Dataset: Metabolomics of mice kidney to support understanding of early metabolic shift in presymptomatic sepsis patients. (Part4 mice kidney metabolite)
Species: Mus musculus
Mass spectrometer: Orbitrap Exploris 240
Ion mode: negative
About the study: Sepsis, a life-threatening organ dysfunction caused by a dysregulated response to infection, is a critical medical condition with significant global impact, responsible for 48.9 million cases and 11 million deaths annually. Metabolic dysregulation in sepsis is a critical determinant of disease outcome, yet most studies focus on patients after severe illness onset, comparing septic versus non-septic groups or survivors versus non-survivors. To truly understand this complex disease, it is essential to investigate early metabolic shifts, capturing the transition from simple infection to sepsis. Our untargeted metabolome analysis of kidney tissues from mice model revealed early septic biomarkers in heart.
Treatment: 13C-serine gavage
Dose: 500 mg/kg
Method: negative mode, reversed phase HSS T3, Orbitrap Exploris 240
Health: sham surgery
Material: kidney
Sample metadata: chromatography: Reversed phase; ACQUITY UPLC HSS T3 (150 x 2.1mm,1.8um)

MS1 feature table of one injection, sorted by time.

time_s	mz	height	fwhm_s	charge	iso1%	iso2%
83	105.019	2.9e5	2	-	-	-
83	152.120	2.9e5	3	-	-	-
83	273.121	1.4e5	3	-	-	-
83	346.127	7.6e4	2	-	-	-
83	249.079	7.4e4	3	-	-	-
84	246.110	2.8e5	3	1	7	-
85	263.002	1.8e5	3	-	-	-
85	317.110	1.7e5	3	-	-	-
85	184.986	1.4e5	3	-	-	-
85	313.953	9.6e4	3	-	-	-
85	339.838	8.5e4	6	-	-	-
85	315.950	6.4e4	4	-	-	-
85	166.975	6.0e4	3	-	-	-
85	126.881	6.0e4	4	-	-	-
85	164.836	2.1e5	5	-	-	-
85	183.848	8.2e4	5	-	-	-
85	259.023	7.7e4	4	-	-	-
85	131.046	4.9e4	5	-	-	-
86	217.866	3.0e5	3	-	-	-
86	233.078	3.0e5	4	1	10	-
86	207.837	2.9e5	3	-	-	-
86	127.870	2.8e5	3	-	-	-
86	205.840	2.6e5	3	-	-	-
86	199.805	2.3e5	3	-	-	-
86	247.963	2.1e5	4	-	-	-
86	257.819	2.0e5	3	-	-	-
86	255.822	1.8e5	3	-	-	-
86	219.845	1.6e5	3	-	-	-
86	277.905	1.3e5	3	-	-	-
86	197.902	1.3e5	3	-	-	-
86	137.899	1.3e5	3	-	-	-
86	161.850	1.1e5	3	-	-	-
86	163.847	1.1e5	3	-	-	-
86	221.843	1.1e5	3	-	-	-
86	75.009	9.6e4	6	-	-	-
86	170.833	9.4e4	3	-	-	-
86	343.995	8.9e4	5	-	-	-
86	345.864	8.7e4	3	-	-	-
86	209.834	8.3e4	3	-	-	-
86	347.911	8.1e4	3	-	-	-
86	313.881	7.5e4	3	-	-	-
86	219.863	7.3e4	3	-	-	-
86	259.816	6.3e4	3	-	-	-
86	168.836	5.8e4	3	-	-	-
86	172.830	5.8e4	3	-	-	-
86	213.017	5.2e4	3	-	-	-
86	199.899	5.0e4	4	-	-	-
86	256.955	4.8e4	4	-	-	-
86	201.802	4.8e4	3	-	-	-
87	135.902	4.0e5	3	-	-	-
87	227.895	1.8e5	3	-	-	-
87	287.052	5.2e4	3	-	-	-
87	180.900	4.9e4	5	-	-	-
87	302.147	1.9e5	3	-	-	-
87	344.947	1.3e5	6	1	12	45
87	185.057	1.1e5	4	-	-	-
87	289.141	6.3e4	3	-	-	-
87	354.976	5.4e4	6	-	-	-
88	220.083	3.5e5	3	1	12	-
88	380.167	2.9e5	2	-	-	-
88	283.078	2.8e5	3	1	11	-
88	259.986	2.6e5	3	-	-	-
88	160.062	2.5e5	3	-	-	-
88	119.035	2.0e5	3	-	-	-
88	417.917	2.0e5	3	1	28	-
88	203.067	1.8e5	3	-	-	-
88	324.094	1.7e5	2	-	-	-
88	266.088	1.6e5	3	1	15	-
88	406.112	1.4e5	3	-	-	-
88	308.971	1.1e5	3	-	-	-
88	352.997	8.7e4	2	-	-	-
88	179.056	8.4e4	3	-	-	-
88	249.957	8.3e4	3	-	-	-
88	267.994	7.2e4	3	-	-	-
88	384.072	7.0e4	3	-	-	-
88	241.926	6.3e4	3	-	-	-
88	300.990	5.5e4	3	-	-	-
88	363.027	4.8e4	3	-	-	-
88	142.051	4.8e4	3	-	-	-
88	215.997	4.7e4	3	-	-	-
89	103.004	1.2e5	3	-	-	-
89	274.105	7.7e4	3	-	-	-
89	317.020	7.6e4	4	-	-	-
89	260.089	5.8e4	3	-	-	-
89	237.062	1.4e5	3	-	-	-
90	157.872	3.1e5	3	-	-	-
90	187.019	2.4e5	3	-	-	-
90	71.014	1.9e5	3	-	-	-
90	131.035	1.8e5	3	-	-	-
90	352.010	1.4e5	3	-	-	-
90	263.038	1.4e5	3	-	-	-
90	219.009	1.0e5	3	-	-	-
90	178.880	1.0e5	3	-	-	-
90	289.973	7.6e4	3	-	-	-
91	296.917	3.3e5	3	-	-	-
91	277.904	2.2e5	3	-	-	-
91	309.887	1.7e5	5	-	-	-
91	183.879	1.4e5	3	-	-	-
91	110.958	1.4e5	3	-	-	-
91	271.915	1.3e5	5	-	-	-
91	298.914	1.1e5	3	-	-	-
91	311.884	1.1e5	5	-	-	-
91	260.940	9.9e4	3	-	-	-
91	185.876	9.2e4	3	-	-	-
91	183.848	8.6e4	5	-	-	-
91	159.869	7.6e4	3	-	-	-
91	235.938	7.2e4	3	-	-	-
91	208.856	7.2e4	3	-	-	-
91	185.845	6.2e4	6	-	-	-
91	351.926	5.2e4	3	-	-	-
92	127.870	4.0e5	3	-	-	-
92	207.837	3.6e5	3	-	-	-
92	197.808	3.5e5	3	-	-	-
92	205.840	3.3e5	3	-	-	-
92	195.811	2.7e5	3	-	-	-
92	116.929	2.3e5	7	-	-	-
92	199.805	1.7e5	4	-	-	-
92	219.845	1.5e5	3	-	-	-
92	161.850	1.4e5	3	-	-	-
92	255.822	1.4e5	4	-	-	-
92	257.819	1.4e5	3	-	-	-
92	209.834	1.2e5	4	-	-	-
92	163.847	1.1e5	5	-	-	-
92	221.843	1.0e5	5	-	-	-
92	228.846	9.1e4	4	-	-	-
92	238.875	8.4e4	3	-	-	-
92	347.911	7.7e4	4	-	-	-
92	220.814	7.3e4	2	-	-	-
92	257.915	7.2e4	4	-	-	-
92	134.988	7.1e4	7	-	-	-
92	187.873	6.9e4	5	-	-	-
92	218.817	6.8e4	4	-	-	-
92	267.908	6.7e4	4	-	-	-
92	230.843	6.6e4	4	-	-	-
92	168.836	5.6e4	6	-	-	-
92	170.871	5.3e4	7	-	-	-
92	311.934	4.9e4	3	-	-	-
92	137.899	2.5e5	3	-	-	-
92	197.902	2.2e5	3	-	-	-
92	100.934	1.9e5	3	-	-	-
92	271.105	1.9e5	3	1	13	-
92	129.936	1.5e5	4	1	13	-
92	229.874	1.1e5	2	-	-	-
92	179.936	9.5e4	6	-	-	-
92	123.902	9.2e4	3	-	-	-
92	219.863	8.7e4	5	-	-	-
92	302.055	7.2e4	3	-	-	-
92	153.913	6.9e4	4	-	-	-
92	199.899	6.5e4	4	-	-	-
92	173.926	6.3e4	3	-	-	-
92	277.937	6.0e4	6	-	-	-
92	511.792	5.6e4	5	-	-	-
92	239.903	5.3e4	5	-	-	-
92	248.904	5.1e4	3	-	-	-
92	189.871	5.0e4	5	-	-	-
92	465.787	5.0e4	5	-	-	-
92	144.923	4.8e4	5	-	-	-
93	216.099	3.7e5	3	-	-	-
93	159.078	2.6e5	2	-	-	-
93	132.013	2.2e5	2	-	-	-
93	203.068	2.2e5	2	-	-	-
93	219.099	1.4e5	3	-	-	-
93	170.941	1.4e5	55	-	-	-
93	287.136	1.4e5	3	-	-	-
93	233.078	1.0e5	3	-	-	-
93	337.039	8.4e4	3	-	-	-
93	258.075	8.0e4	2	-	-	-
93	141.936	6.9e4	3	-	-	-
93	236.929	6.9e4	5	-	-	-
93	274.985	6.8e4	2	-	-	-
93	222.098	6.7e4	3	-	-	-
93	229.987	6.3e4	3	-	-	-
93	162.893	5.0e4	4	-	-	-
94	191.020	3.8e5	3	1	6	-
94	287.002	3.6e5	3	-	-	-
94	129.019	3.3e5	3	-	-	-
94	111.009	2.7e5	3	-	-	-
94	162.982	2.6e5	5	-	-	-
94	142.999	2.4e5	3	-	-	-
94	208.986	2.1e5	3	1	9	33
94	261.025	1.4e5	2	-	-	-
94	85.030	1.1e5	3	-	-	-
94	377.049	1.1e5	2	-	-	-
94	191.050	1.0e5	2	-	-	-
94	277.976	9.0e4	2	-	-	-
94	128.035	7.4e4	3	-	-	-
94	229.083	5.9e4	2	-	-	-
94	250.003	5.3e4	3	-	-	-
94	253.050	4.8e4	5	-	-	-
94	254.015	2.6e5	3	1	9	-
94	102.949	2.5e5	13	-	-	-
94	355.009	1.7e5	3	-	-	-
94	229.048	1.4e5	3	-	-	-
94	279.908	1.4e5	3	-	-	-
94	289.937	1.3e5	3	-	-	-
94	325.914	1.3e5	3	-	-	-
94	236.005	7.5e4	3	-	-	-
94	319.879	5.1e4	2	-	-	-
94	335.943	5.0e4	3	-	-	-
94	297.874	4.7e4	3	-	-	-
95	253.131	1.1e5	3	-	-	-
95	353.858	6.9e4	4	-	-	-
96	325.042	4.7e4	3	-	-	-
96	331.948	2.3e5	3	1	19	-
96	71.014	1.6e5	5	-	-	-
96	222.911	9.5e4	3	-	-	-
96	227.937	8.4e4	3	-	-	-
96	159.011	7.1e4	3	-	-	-
96	232.939	7.0e4	3	-	-	-
96	320.955	6.2e4	3	-	-	-
96	319.947	5.7e4	3	-	-	-
96	390.870	5.3e4	5	-	-	-
97	221.902	3.2e5	4	-	-	-
97	257.879	1.9e5	4	1	7	63
97	119.035	1.7e5	3	-	-	-
97	125.018	1.5e5	3	-	-	-
97	177.913	1.1e5	4	-	-	-
97	228.081	6.8e4	3	-	-	-
98	275.088	3.6e5	4	1	11	-
98	207.051	2.4e5	3	-	-	-
98	245.125	1.7e5	4	-	-	-
98	215.937	1.5e5	4	-	-	-
98	331.916	1.0e5	4	-	-	-
98	171.947	6.3e4	3	-	-	-
98	333.913	6.2e4	3	-	-	-
98	339.838	8.5e4	6	-	-	-
100	116.929	2.2e5	6	-	-	-
100	197.808	2.1e5	12	-	-	-
100	219.845	2.0e5	12	-	-	-
100	255.822	1.5e5	11	-	-	-
100	257.819	1.4e5	11	-	-	-
100	257.915	1.2e5	6	-	-	-
100	259.912	6.1e4	6	-	-	-
101	221.842	1.4e5	11	-	-	-
101	287.926	1.3e5	4	-	-	-
101	289.923	7.6e4	3	-	-	-
101	287.008	6.9e4	4	-	-	-
101	317.937	5.5e4	3	-	-	-
101	251.949	5.1e4	4	-	-	-
101	259.816	5.1e4	11	-	-	-
101	196.028	6.7e4	3	-	-	-
102	301.152	1.3e5	4	-	-	-
103	129.936	2.8e5	6	-	-	-
103	163.847	2.1e5	10	-	-	-
103	161.850	2.0e5	10	-	-	-
103	195.811	1.7e5	12	-	-	-
103	209.834	1.6e5	10	-	-	-
103	199.805	9.8e4	11	-	-	-
103	119.908	8.6e4	6	-	-	-
103	165.844	7.4e4	10	-	-	-
103	228.846	7.2e4	10	-	-	-
103	283.856	6.5e4	11	-	-	-
103	230.843	5.2e4	10	-	-	-
104	116.929	2.8e5	6	-	-	-
104	219.863	1.5e5	9	-	-	-
104	144.923	1.3e5	6	-	-	-
104	101.941	1.3e5	26	-	-	-
104	187.874	1.3e5	11	-	-	-
104	129.867	1.3e5	10	-	-	-
104	173.926	1.1e5	7	-	-	-
104	270.911	1.1e5	3	-	-	-
104	189.871	1.0e5	11	-	-	-
104	293.885	9.3e4	10	-	-	-
104	123.878	8.2e4	10	-	-	-
104	146.046	7.5e4	5	-	-	-
104	303.913	7.3e4	9	-	-	-
104	275.918	6.8e4	9	-	-	-
104	265.890	6.6e4	10	-	-	-
104	303.131	5.9e4	4	-	-	-
104	272.908	5.4e4	3	-	-	-
104	101.934	5.3e4	5	-	-	-
104	227.937	4.8e4	4	-	-	-
104	199.899	1.2e5	10	-	-	-
104	153.913	9.8e4	11	-	-	-
104	145.014	6.7e4	6	-	-	-
104	143.884	6.5e4	11	-	-	-
104	352.853	5.2e4	10	-	-	-
105	197.902	3.6e5	10	-	-	-
105	163.941	1.6e5	26	-	-	-
105	465.787	9.3e4	10	1	27	15
105	223.901	9.3e4	15	-	-	-
105	511.792	9.1e4	11	1	25	-
105	307.856	8.8e4	11	-	-	-
105	91.912	6.8e4	25	-	-	-
105	289.936	6.3e4	5	-	-	-
106	102.949	2.6e5	11	-	-	-
106	201.136	1.7e5	3	-	-	-
106	123.902	1.3e5	26	-	-	-
106	179.936	1.2e5	26	-	-	-
106	213.873	7.5e4	11	-	-	-
106	252.916	5.5e4	8	-	-	-
106	231.871	5.4e4	11	-	-	-
106	279.908	5.1e4	9	-	-	-
106	132.868	3.4e5	6	-	-	-
106	134.865	2.8e5	6	-	-	-
106	155.874	1.9e5	5	-	-	-
106	157.872	1.1e5	6	-	-	-
106	136.863	1.1e5	6	-	-	-
106	180.900	9.8e4	11	-	-	-
106	134.988	8.4e4	27	-	-	-
106	136.910	8.1e4	20	-	-	-
106	180.973	8.1e4	27	-	-	-
106	133.907	7.9e4	25	-	-	-
106	336.859	7.4e4	7	1	17	-
106	141.913	5.1e4	26	-	-	-
107	230.115	2.9e5	3	1	9	-
107	229.874	1.5e5	11	-	-	-
107	238.875	1.1e5	11	-	-	-
108	248.904	7.2e4	10	-	-	-
108	358.209	7.1e4	3	-	-	-
108	227.115	9.0e4	4	-	-	-
109	223.109	2.2e5	3	-	-	-
109	143.935	1.1e5	19	-	-	-
109	267.099	7.5e4	4	-	-	-
109	342.087	6.1e4	3	-	-	-
109	361.010	5.0e4	3	-	-	-
110	419.933	3.8e5	3	1	22	-
110	262.003	3.7e5	3	-	-	-
110	270.010	3.5e5	3	1	7	7
110	403.141	3.1e5	2	-	-	-
110	446.061	2.8e5	3	1	17	-
110	449.147	2.7e5	2	-	-	-
110	102.949	2.4e5	8	-	-	-
110	330.072	2.0e5	3	-	-	-
110	251.973	1.9e5	3	-	-	-
110	299.136	1.7e5	3	1	12	-
110	232.931	1.3e5	11	1	11	-
110	188.941	1.3e5	10	-	-	-
110	251.115	1.2e5	3	-	-	-
110	373.927	1.2e5	4	-	-	-
110	349.119	1.2e5	2	-	-	-
110	286.062	9.8e4	2	-	-	-
110	303.005	9.8e4	3	-	-	-
110	653.939	9.4e4	3	1	30	-
110	198.994	9.2e4	3	-	-	-
110	307.000	8.8e4	3	-	-	-
110	103.920	8.2e4	5	-	-	-
110	278.049	8.2e4	3	-	-	-
110	252.962	7.8e4	4	-	-	-
110	324.036	7.5e4	3	-	-	-
110	242.015	7.4e4	3	-	-	-
110	491.007	6.8e4	3	-	-	-
110	89.941	6.4e4	3	-	-	-
110	349.058	6.4e4	3	-	-	-
110	345.045	6.3e4	3	-	-	-
110	208.972	6.3e4	3	-	-	-
110	157.931	5.8e4	6	-	-	-
110	417.938	5.2e4	4	-	-	-
110	232.041	5.1e4	3	-	-	-
110	87.925	5.0e4	5	-	-	-
110	116.072	4.8e4	3	-	-	-
110	400.055	3.8e5	3	1	14	-
110	250.965	2.6e5	4	-	-	-
110	240.937	1.7e5	4	-	-	-
110	241.944	9.2e4	3	-	-	-
110	258.999	8.5e4	3	-	-	-
110	273.972	5.9e4	4	-	-	-
110	436.032	5.6e4	3	-	-	-
110	349.867	5.4e4	16	-	-	-
110	205.968	5.1e4	3	-	-	-
111	328.982	2.2e5	4	1	17	-
111	276.139	1.6e5	3	-	-	-
111	242.934	1.1e5	4	-	-	-
111	582.866	1.1e5	5	1	26	-
111	318.953	9.9e4	4	-	-	-
111	374.987	8.2e4	5	-	-	-
111	276.913	7.8e4	5	-	-	-
111	213.918	6.5e4	5	-	-	-
111	278.910	6.4e4	5	-	-	-
112	158.908	7.3e4	10	-	-	-
112	299.919	5.8e4	14	-	-	-
112	203.889	4.8e4	6	-	-	-
113	274.859	7.5e4	28	-	-	-
113	248.904	7.7e4	13	-	-	-
113	303.913	6.5e4	13	-	-	-
113	323.029	6.0e4	3	-	-	-
113	221.947	4.9e4	15	-	-	-
114	465.787	7.5e4	13	1	29	-
114	243.099	5.0e4	3	-	-	-
115	327.969	3.3e5	3	1	11	56
115	348.026	1.6e5	3	-	-	-
115	173.093	1.0e5	3	-	-	-
115	511.792	8.4e4	13	1	29	-
115	208.028	6.0e4	2	-	-	-
115	303.029	5.6e4	3	-	-	-
115	339.994	5.3e4	3	-	-	-
115	272.173	2.7e5	3	-	-	-
115	304.869	2.0e5	28	-	-	-
115	348.859	2.0e5	28	-	-	-
115	153.913	1.0e5	13	-	-	-
115	170.833	1.0e5	13	-	-	-
116	272.958	2.9e5	3	-	-	-
116	258.978	2.3e5	3	-	-	-
116	304.984	2.2e5	3	-	-	-
116	128.035	1.9e5	3	-	-	-
116	305.992	1.4e5	3	-	-	-
116	463.923	1.4e5	3	-	-	-
116	284.926	1.2e5	3	-	-	-
116	262.929	1.0e5	3	-	-	-
116	170.871	9.3e4	26	-	-	-
